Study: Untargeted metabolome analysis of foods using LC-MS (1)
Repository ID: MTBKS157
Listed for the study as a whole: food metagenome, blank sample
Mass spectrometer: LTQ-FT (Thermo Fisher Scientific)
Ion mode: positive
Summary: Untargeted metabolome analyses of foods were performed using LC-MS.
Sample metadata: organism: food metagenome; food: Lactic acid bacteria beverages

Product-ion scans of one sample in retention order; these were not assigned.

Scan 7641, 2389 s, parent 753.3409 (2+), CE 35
(1043.472, 999); (884.420, 607); (832.508, 281); (622.406, 273); (674.361, 248); (463.227, 222); (435.316, 119); (1025.543, 119); (1271.688, 101); (604.290, 91); (941.448, 81); (1026.473, 79); (735.295, 62); (1358.638, 61); (736.005, 54); (1028.489, 52); (350.261, 52); (1157.695, 45); (605.430, 43); (1156.602, 43); (565.299, 37); (814.570, 30); (866.541, 29)

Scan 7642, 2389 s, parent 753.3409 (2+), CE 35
(1043.500, 999); (884.447, 759); (622.285, 517); (463.167, 446); (832.436, 334); (674.290, 312); (1044.529, 280); (435.231, 188); (1025.579, 144); (1026.622, 136); (885.533, 121); (1271.583, 110); (350.195, 106); (833.557, 95); (604.395, 95); (735.967, 93); (941.412, 90); (565.253, 71); (1156.563, 69); (1157.596, 63); (1028.506, 58); (1358.740, 54); (735.321, 48); (1272.665, 47); (675.333, 42); (605.346, 41); (623.227, 39); (679.922, 39)

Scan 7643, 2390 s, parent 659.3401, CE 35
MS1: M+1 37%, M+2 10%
(489.295, 999); (490.321, 853); (245.099, 277); (415.126, 180); (416.291, 159); (387.304, 83); (246.191, 73); (388.243, 40); (431.340, 26); (268.198, 23); (512.329, 22); (513.352, 20)

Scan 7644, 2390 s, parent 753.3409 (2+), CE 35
(1043.519, 999); (884.421, 637); (1044.522, 615); (622.275, 491); (463.143, 410); (832.464, 319); (674.275, 301); (885.456, 270); (435.234, 173); (1025.571, 144); (735.733, 134); (1026.595, 133); (623.324, 115); (833.464, 111); (464.253, 110); (350.254, 108); (675.305, 103); (736.584, 98); (604.376, 97); (1272.732, 74); (1157.595, 72); (941.497, 69); (1271.564, 63); (744.523, 57); (565.275, 52); (814.438, 45); (942.393, 43); (1156.876, 43)

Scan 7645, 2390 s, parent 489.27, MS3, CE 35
(245.150, 999)

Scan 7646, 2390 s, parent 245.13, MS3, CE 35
(217.110, 999); (147.947, 937); (227.201, 541); (129.957, 283); (146.132, 267); (115.946, 168)

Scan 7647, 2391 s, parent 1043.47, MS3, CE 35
(832.409, 999); (1026.536, 243); (1025.457, 238); (809.405, 89); (695.415, 88); (814.341, 74); (815.516, 74); (896.582, 65); (1008.426, 64); (622.241, 60); (878.519, 54); (946.455, 50); (879.551, 46); (422.109, 44); (851.262, 33); (775.625, 30); (677.239, 29); (990.721, 29); (998.468, 28); (394.144, 28); (462.378, 27); (604.988, 26); (1007.407, 24); (649.611, 22); (833.053, 20); (586.919, 20)

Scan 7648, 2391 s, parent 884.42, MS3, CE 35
(866.474, 999); (867.531, 523); (735.233, 344); (707.149, 298); (673.523, 243); (848.644, 187); (753.473, 174); (849.467, 154); (587.637, 134); (422.346, 123); (560.353, 116); (771.441, 96); (523.874, 92); (838.379, 81); (839.452, 81); (725.388, 76); (719.322, 76); (856.692, 70); (736.511, 68); (552.616, 62); (655.332, 56); (708.453, 54); (718.175, 53); (445.376, 53); (358.480, 52); (535.478, 50); (682.500, 50); (561.119, 44)

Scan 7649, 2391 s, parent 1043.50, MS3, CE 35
(832.470, 999); (1025.497, 242); (1026.533, 158); (896.411, 108); (1009.325, 85); (604.373, 81); (809.484, 68); (878.393, 65); (668.382, 59); (861.566, 57); (1007.685, 52); (1008.466, 50); (879.522, 50); (622.267, 49); (792.529, 48); (462.303, 45); (814.459, 40); (695.127, 38); (678.590, 36); (791.415, 34); (405.188, 28); (549.172, 28); (660.530, 27); (581.294, 26); (484.182, 25); (531.534, 24); (774.328, 24); (479.428, 23)

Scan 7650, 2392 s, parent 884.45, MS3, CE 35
(866.369, 999); (735.286, 619); (867.479, 547); (753.311, 360); (856.428, 226); (560.288, 224); (771.386, 204); (673.507, 202); (707.518, 170); (849.032, 155); (838.425, 111); (708.576, 105); (524.164, 94); (725.666, 90); (736.350, 74); (821.562, 74); (657.481, 56); (587.926, 56); (589.208, 53); (656.456, 49); (325.244, 47); (638.428, 46); (831.736, 42); (690.341, 42); (542.412, 40); (358.247, 38); (674.300, 38); (377.952, 37)

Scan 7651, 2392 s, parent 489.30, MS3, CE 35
(245.158, 999)

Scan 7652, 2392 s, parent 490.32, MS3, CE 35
(245.071, 999); (246.191, 685); (393.458, 38)

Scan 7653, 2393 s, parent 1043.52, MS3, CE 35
(832.420, 999); (1025.487, 365); (1026.556, 193); (809.445, 120); (896.428, 118); (814.614, 101); (879.422, 98); (604.454, 92); (695.347, 90); (878.570, 85); (667.304, 69); (622.450, 56); (462.194, 55); (598.361, 54); (792.415, 46); (422.250, 40); (946.430, 35); (1008.518, 34); (928.306, 27); (548.260, 26); (1007.393, 26); (475.379, 25); (678.578, 24); (553.582, 24); (466.213, 22); (1009.670, 22); (963.225, 22); (479.262, 22)

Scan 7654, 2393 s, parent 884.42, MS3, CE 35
(866.470, 999); (735.257, 616); (867.490, 401); (753.326, 169); (707.302, 156); (849.427, 154); (588.319, 150); (771.327, 136); (673.343, 120); (821.399, 115); (838.348, 93); (725.528, 68); (638.473, 68); (560.095, 67); (856.372, 66); (674.301, 65); (736.296, 54); (491.133, 46); (656.286, 45); (802.478, 41); (552.592, 39); (495.089, 37); (645.273, 35); (708.536, 35); (718.257, 34); (445.183, 33); (682.348, 33); (726.623, 32)

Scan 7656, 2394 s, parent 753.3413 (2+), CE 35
(1043.499, 999); (884.453, 606); (832.478, 316); (622.412, 289); (463.222, 237); (674.454, 189); (1025.489, 138); (435.289, 116); (735.393, 86); (1026.522, 84); (1271.648, 80); (941.528, 75); (350.266, 67); (604.302, 62); (1028.561, 54); (1156.599, 48); (736.077, 46); (605.415, 45); (1358.677, 42); (1157.586, 42); (814.443, 39); (565.357, 31); (866.466, 27); (679.909, 25); (946.501, 24); (815.460, 22)

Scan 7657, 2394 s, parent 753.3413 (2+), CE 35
(1043.478, 999); (884.436, 567); (463.159, 394); (622.290, 362); (832.413, 320); (674.289, 267); (1044.510, 185); (435.246, 168); (885.412, 158); (735.611, 140); (1025.604, 116); (1271.504, 110); (350.225, 107); (1026.529, 106); (604.353, 85); (941.435, 74); (1157.634, 62); (1156.639, 62); (833.509, 59); (1028.527, 48); (565.322, 48); (605.367, 47); (675.428, 43); (680.059, 39); (814.449, 36); (866.511, 35); (1358.592, 35); (815.368, 32)

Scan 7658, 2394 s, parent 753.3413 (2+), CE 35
(1043.463, 999); (884.436, 612); (1044.503, 557); (622.306, 468); (463.142, 422); (832.455, 345); (885.463, 314); (674.246, 247); (435.258, 201); (735.741, 167); (833.470, 144); (1026.478, 138); (623.366, 131); (1025.535, 129); (350.219, 100); (941.526, 100); (605.302, 94); (675.434, 90); (604.272, 85); (464.162, 78); (1272.697, 69); (736.525, 68); (942.479, 67); (1157.630, 66); (1271.432, 58); (744.376, 57); (1027.609, 56); (565.313, 51)

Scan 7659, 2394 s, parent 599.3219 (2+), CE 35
(769.591, 999); (581.531, 875); (865.537, 875); (590.381, 839); (752.415, 799); (967.465, 716); (540.796, 588); (429.294, 474); (979.562, 413); (751.534, 338); (838.553, 323); (1080.523, 312); (333.153, 231); (484.349, 222); (856.399, 213); (446.378, 197); (342.131, 196); (213.009, 195); (428.307, 189); (968.542, 145); (672.410, 102); (526.320, 83); (315.112, 83); (591.065, 69); (847.476, 64); (839.634, 49); (780.191, 49); (985.537, 47)

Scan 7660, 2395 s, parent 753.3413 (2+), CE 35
(1045.510, 999); (1044.515, 809); (886.456, 619); (885.485, 415); (622.302, 365); (463.167, 357); (833.469, 352); (675.309, 351); (623.332, 341); (1043.532, 328); (736.683, 298); (884.520, 294); (464.176, 288); (1027.426, 228); (674.339, 210); (834.529, 187); (676.342, 180); (435.259, 168); (1026.519, 165); (436.222, 159); (624.371, 120); (1273.577, 116); (832.357, 114); (1028.487, 113); (465.258, 98); (350.006, 91); (1046.388, 91); (1360.584, 87)

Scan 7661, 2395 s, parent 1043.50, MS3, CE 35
(832.391, 999); (1025.439, 231); (1026.485, 196); (896.582, 153); (814.680, 137); (809.471, 75); (695.514, 73); (1007.653, 69); (622.250, 64); (598.461, 52); (833.032, 43); (791.575, 43); (878.499, 40); (660.513, 38); (1008.457, 37); (815.442, 37); (685.209, 33); (879.357, 30); (604.309, 30); (991.525, 27); (764.414, 26); (946.390, 25); (587.317, 23); (861.542, 22); (677.171, 22)

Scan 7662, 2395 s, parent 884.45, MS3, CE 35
(866.408, 999); (735.345, 769); (867.457, 638); (707.407, 372); (753.585, 347); (673.391, 273); (736.400, 170); (725.320, 160); (587.936, 134); (708.285, 117); (856.582, 117); (849.305, 99); (771.451, 77); (637.991, 76); (569.560, 70); (655.262, 70); (838.577, 68); (674.353, 64); (657.555, 64); (541.983, 58); (422.470, 53); (821.118, 49); (719.231, 41); (770.446, 36); (445.564, 34); (491.479, 33); (582.497, 33); (645.389, 32)

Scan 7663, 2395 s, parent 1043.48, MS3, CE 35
(832.476, 999); (1026.490, 261); (1025.583, 221); (896.537, 102); (814.503, 67); (598.492, 55); (462.338, 54); (1008.577, 53); (405.257, 52); (809.337, 51); (878.853, 47); (604.551, 44); (879.682, 44); (792.453, 42); (695.482, 41); (815.645, 40); (484.246, 38); (1007.472, 37); (422.384, 35); (622.358, 35); (448.607, 33); (677.557, 31); (973.488, 31); (308.284, 31); (946.450, 30); (678.390, 28); (718.402, 24); (765.010, 24)

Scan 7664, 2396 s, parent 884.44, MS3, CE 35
(866.543, 999); (735.192, 454); (707.338, 319); (867.502, 260); (673.466, 246); (753.338, 216); (542.343, 137); (560.306, 118); (735.860, 106); (838.441, 93); (736.513, 91); (718.724, 67); (849.453, 65); (527.430, 62); (535.242, 62); (638.397, 54); (588.402, 53); (656.589, 49); (856.571, 49); (708.581, 48); (645.227, 48); (771.278, 46); (725.524, 43); (655.348, 38); (650.581, 29); (524.390, 24); (518.741, 23); (569.509, 22)

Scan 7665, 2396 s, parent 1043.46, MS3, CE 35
(832.472, 999); (1025.502, 238); (1026.452, 163); (896.482, 69); (422.249, 52); (462.283, 51); (878.800, 51); (809.327, 44); (792.479, 40); (677.165, 40); (814.328, 39); (1008.512, 37); (774.517, 36); (815.481, 30); (678.511, 30); (484.325, 27); (685.543, 26); (695.354, 24); (746.584, 24); (660.403, 22); (405.311, 21); (737.432, 20)

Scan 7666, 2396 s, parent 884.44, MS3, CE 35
(866.490, 999); (735.329, 547); (867.487, 496); (707.305, 250); (771.480, 198); (673.474, 158); (753.401, 157); (849.187, 135); (725.413, 121); (838.386, 103); (736.362, 92); (560.345, 87); (655.340, 77); (588.333, 66); (718.822, 57); (690.403, 54); (679.410, 51); (856.424, 51); (754.707, 49); (542.471, 39); (496.323, 39); (524.187, 39); (737.062, 38); (683.574, 38); (422.505, 36); (708.376, 28); (426.994, 28); (839.507, 28)

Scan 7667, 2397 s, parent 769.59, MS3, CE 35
(751.554, 999); (634.369, 753); (752.530, 483); (670.445, 440); (672.634, 343); (437.203, 306); (534.342, 300); (324.348, 235); (315.521, 216); (539.240, 215); (635.017, 202); (537.395, 159); (734.467, 158); (725.541, 155); (540.821, 144); (608.255, 126); (637.391, 120); (624.691, 115); (446.162, 84); (512.365, 77); (509.179, 67); (250.241, 66); (551.463, 63); (538.545, 53); (493.445, 47); (313.424, 40); (227.175, 40); (562.341, 36)

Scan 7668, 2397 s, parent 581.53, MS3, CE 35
(466.417, 999); (572.593, 837); (531.904, 546); (522.898, 360); (559.074, 202); (524.410, 162); (212.940, 161); (424.516, 153); (567.473, 132); (539.412, 125); (508.383, 120); (315.586, 83); (467.273, 79); (185.121, 76); (277.996, 75); (324.193, 58); (515.776, 57); (393.575, 56); (270.611, 51); (296.044, 48); (552.776, 41); (410.899, 40); (342.095, 38); (475.556, 37); (513.268, 34); (429.520, 27)

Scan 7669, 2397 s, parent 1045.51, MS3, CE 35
(834.231, 999); (1027.479, 338); (832.968, 237); (1028.434, 217); (1009.630, 166); (993.270, 147); (816.613, 116); (1026.547, 113); (697.375, 105); (661.769, 90); (815.255, 86); (798.342, 83); (881.499, 82); (481.722, 68); (1010.400, 68); (898.550, 67); (758.476, 65); (668.629, 65); (1011.055, 64); (623.170, 56); (464.241, 55); (793.579, 53); (679.735, 47); (605.497, 44); (783.380, 39); (598.513, 36); (337.197, 35); (463.319, 33)

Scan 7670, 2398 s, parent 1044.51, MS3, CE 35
(833.487, 999); (810.440, 238); (1026.419, 230); (832.435, 181); (696.371, 158); (897.712, 130); (633.374, 111); (815.624, 110); (678.537, 93); (619.457, 85); (566.462, 80); (792.576, 79); (1009.443, 72); (695.518, 72); (991.568, 71); (1027.659, 65); (423.321, 60); (879.315, 50); (641.348, 49); (765.780, 43); (549.476, 41); (974.499, 41); (793.706, 38); (685.542, 32); (435.643, 30); (548.501, 27); (651.520, 27); (843.362, 26)

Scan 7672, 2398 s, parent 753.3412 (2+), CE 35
(1043.454, 999); (884.436, 552); (463.183, 410); (622.298, 390); (674.329, 342); (832.426, 325); (1044.569, 300); (435.197, 183); (1025.410, 141); (885.439, 129); (1026.453, 113); (735.497, 110); (941.454, 91); (350.179, 87); (833.561, 75); (1271.573, 75); (736.341, 67); (565.262, 60); (604.404, 59); (1028.495, 54); (1358.687, 51); (605.328, 48); (1157.605, 45); (623.396, 40); (814.433, 40); (1272.667, 39); (671.164, 38); (942.452, 37)

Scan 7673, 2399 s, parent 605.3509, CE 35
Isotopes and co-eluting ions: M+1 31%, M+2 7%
(482.224, 999); (500.289, 724); (587.331, 267); (464.187, 184); (369.130, 137); (419.255, 73); (472.344, 70); (387.221, 65); (454.203, 38); (351.212, 34); (569.359, 30); (306.244, 25); (300.194, 21)

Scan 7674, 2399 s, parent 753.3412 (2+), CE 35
(1043.469, 999); (1044.509, 726); (884.502, 533); (463.193, 495); (622.291, 458); (885.448, 361); (832.424, 310); (674.357, 254); (435.235, 196); (623.309, 195); (1026.535, 170); (735.694, 155); (1045.587, 142); (675.396, 137); (833.408, 134); (1025.516, 132); (464.212, 131); (1272.636, 129); (604.325, 97); (1027.630, 91); (350.250, 85); (744.623, 82); (436.363, 73); (736.492, 65); (1359.619, 65); (941.456, 61); (1157.637, 57); (605.356, 57)

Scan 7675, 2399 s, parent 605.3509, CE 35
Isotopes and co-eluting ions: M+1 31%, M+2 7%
(482.193, 999); (500.220, 892); (587.314, 318); (483.229, 277); (464.200, 202); (501.316, 181); (369.090, 151); (588.453, 98); (419.330, 76); (387.171, 70); (465.260, 64); (472.320, 59); (454.297, 30); (370.132, 29); (306.185, 27); (569.375, 24); (351.089, 22); (420.136, 22)

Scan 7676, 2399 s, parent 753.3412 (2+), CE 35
(1044.559, 999); (1045.567, 861); (885.500, 533); (886.531, 502); (622.299, 402); (623.249, 395); (464.169, 301); (833.513, 282); (675.243, 278); (834.454, 276); (674.294, 265); (1043.538, 263); (884.543, 253); (463.190, 249); (1028.510, 226); (435.329, 218); (1026.599, 214); (1027.561, 212); (832.494, 191); (1273.630, 185); (1046.567, 163); (624.271, 150); (736.396, 150); (737.142, 115); (943.492, 109); (350.113, 103); (676.306, 100); (436.267, 99)

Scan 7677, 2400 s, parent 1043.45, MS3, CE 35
(832.515, 999); (1025.625, 290); (1026.550, 171); (878.387, 100); (896.447, 99); (809.277, 75); (677.193, 71); (792.353, 69); (879.456, 62); (814.538, 59); (1007.262, 59); (678.394, 55); (815.463, 50); (990.481, 47); (1008.556, 45); (1009.466, 43); (695.476, 42); (605.259, 41); (861.513, 41); (549.298, 37); (791.479, 34); (650.781, 34); (581.411, 33); (462.237, 31); (566.496, 30); (422.238, 27); (479.350, 25); (797.414, 23)

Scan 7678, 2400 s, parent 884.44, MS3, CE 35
(866.513, 999); (735.315, 719); (867.431, 302); (753.406, 289); (673.432, 216); (707.396, 202); (838.436, 191); (856.515, 175); (542.121, 135); (849.347, 122); (725.006, 106); (736.197, 94); (771.393, 91); (491.230, 85); (560.457, 82); (524.278, 70); (741.249, 68); (823.407, 60); (718.860, 57); (463.348, 52); (639.437, 51); (496.518, 47); (443.146, 47); (495.906, 42); (656.406, 41); (514.547, 39); (587.992, 38); (719.511, 32)

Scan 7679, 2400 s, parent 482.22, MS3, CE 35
(369.041, 999); (464.255, 440); (351.035, 307); (454.252, 60); (437.138, 32); (436.096, 27); (282.238, 22); (465.403, 20)

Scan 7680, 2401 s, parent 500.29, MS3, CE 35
(482.239, 999); (464.208, 363); (369.054, 128); (454.191, 85); (472.324, 76); (351.190, 53); (387.220, 35); (300.166, 33); (482.867, 24); (341.241, 22); (436.271, 21)

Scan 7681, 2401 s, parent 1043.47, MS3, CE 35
(832.436, 999); (1025.502, 261); (1026.497, 132); (622.293, 95); (878.823, 82); (814.569, 67); (896.483, 67); (809.476, 66); (678.429, 60); (1007.696, 56); (695.516, 48); (860.527, 44); (746.534, 40); (677.496, 40); (792.410, 37); (605.212, 35); (991.292, 34); (879.662, 31); (815.634, 28); (774.731, 26); (796.484, 26); (650.186, 24); (660.535, 24); (861.611, 23); (773.170, 22); (462.318, 21); (598.270, 21); (1008.729, 21)

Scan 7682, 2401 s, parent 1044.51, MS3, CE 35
(833.401, 999); (832.412, 466); (1026.787, 400); (1027.679, 191); (879.552, 151); (679.399, 137); (815.624, 135); (1009.452, 125); (897.349, 118); (598.413, 113); (810.443, 110); (862.389, 101); (599.251, 92); (880.447, 90); (608.460, 88); (809.571, 74); (678.400, 70); (814.673, 69); (793.631, 66); (757.267, 66); (834.244, 63); (945.750, 59); (490.991, 57); (695.562, 56); (677.328, 54); (338.163, 50); (622.479, 49); (580.433, 47)

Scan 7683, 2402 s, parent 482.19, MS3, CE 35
(369.024, 999); (464.187, 371); (351.086, 329); (454.284, 85); (437.052, 36); (282.143, 23)

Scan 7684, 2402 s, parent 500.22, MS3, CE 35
(482.258, 999); (464.230, 346); (369.219, 107); (472.423, 82); (387.142, 45); (454.283, 41); (351.051, 36); (436.227, 29); (282.146, 29)

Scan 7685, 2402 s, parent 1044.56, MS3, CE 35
(833.341, 999); (1026.685, 833); (832.412, 802); (792.398, 406); (879.830, 393); (1027.812, 362); (679.475, 329); (776.235, 290); (992.439, 237); (605.232, 234); (395.709, 230); (991.538, 169); (796.473, 149); (561.438, 130); (878.348, 123); (765.463, 114); (463.195, 104); (434.340, 104); (651.600, 96); (696.390, 83); (816.760, 78); (947.675, 66); (845.189, 64); (861.278, 64); (598.620, 61); (291.233, 54); (810.125, 52); (640.519, 47)

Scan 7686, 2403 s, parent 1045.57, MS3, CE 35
(834.727, 999); (833.806, 524); (1027.523, 437); (811.521, 255); (832.519, 226); (696.341, 164); (898.687, 157); (743.317, 153); (600.559, 147); (1028.405, 127); (862.684, 119); (880.693, 117); (623.477, 117); (846.504, 106); (476.422, 102); (815.575, 101); (816.177, 94); (1010.583, 90); (486.373, 89); (673.415, 88); (468.816, 87); (1009.823, 83); (816.847, 75); (528.265, 68); (972.557, 63); (936.494, 62); (1029.006, 62); (861.454, 57)

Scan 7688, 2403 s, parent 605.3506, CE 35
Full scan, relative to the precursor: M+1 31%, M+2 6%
(482.211, 999); (500.241, 857); (587.318, 351); (464.171, 223); (369.156, 154); (387.166, 78); (472.283, 66); (419.157, 61); (351.088, 56); (306.190, 36); (454.247, 34); (569.202, 29); (300.060, 25)

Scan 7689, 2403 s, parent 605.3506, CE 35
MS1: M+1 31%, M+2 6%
(482.198, 999); (500.221, 950); (587.322, 335); (483.198, 257); (501.334, 225); (464.218, 200); (369.118, 144); (588.404, 120); (387.200, 89); (465.199, 79); (419.250, 67); (472.309, 49); (454.254, 35); (306.182, 34); (569.199, 32); (351.139, 27); (370.203, 26); (288.275, 24); (300.136, 21)

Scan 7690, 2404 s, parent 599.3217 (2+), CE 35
(769.522, 999); (865.489, 926); (590.365, 813); (581.324, 576); (752.416, 459); (429.156, 448); (967.513, 412); (446.259, 354); (540.784, 343); (751.468, 233); (856.509, 212); (1080.454, 201); (682.288, 177); (838.432, 152); (484.315, 144); (212.921, 144); (342.215, 129); (526.256, 129); (333.030, 128); (490.701, 119); (979.464, 108); (531.809, 97); (949.591, 86); (696.282, 83); (968.724, 80); (821.386, 80); (846.810, 68); (329.240, 65)

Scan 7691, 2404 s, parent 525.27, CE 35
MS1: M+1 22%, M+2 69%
(412.331, 999); (377.105, 374); (462.115, 253); (490.311, 142); (444.279, 109); (349.134, 109); (507.374, 91); (466.368, 82); (394.209, 78); (445.407, 78); (483.178, 68); (377.954, 60); (395.244, 57); (434.202, 56); (306.339, 54); (517.101, 51); (442.978, 49); (266.131, 39); (508.176, 36); (350.212, 35); (265.195, 34); (463.256, 32); (471.186, 28); (419.385, 28); (516.305, 27); (465.480, 26); (413.414, 24); (479.933, 23)

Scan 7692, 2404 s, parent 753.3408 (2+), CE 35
(1045.562, 999); (1044.604, 679); (886.578, 473); (622.252, 366); (885.483, 363); (675.350, 330); (464.275, 321); (463.130, 312); (833.483, 279); (674.240, 268); (884.405, 238); (623.263, 233); (435.190, 218); (1043.470, 204); (834.581, 202); (832.470, 186); (624.478, 185); (737.199, 178); (736.314, 176); (1028.618, 171); (605.187, 154); (1027.337, 120); (676.104, 116); (1273.733, 115); (350.191, 100); (436.312, 95); (719.120, 89); (606.291, 80)

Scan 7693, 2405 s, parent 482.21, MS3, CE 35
(369.049, 999); (464.197, 337); (351.132, 294); (454.208, 61); (436.432, 55); (465.286, 32); (300.308, 29)

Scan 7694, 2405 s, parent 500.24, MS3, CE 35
(482.313, 999); (464.168, 379); (369.235, 153); (472.359, 110); (454.272, 51); (387.110, 38); (351.004, 27); (282.257, 27)
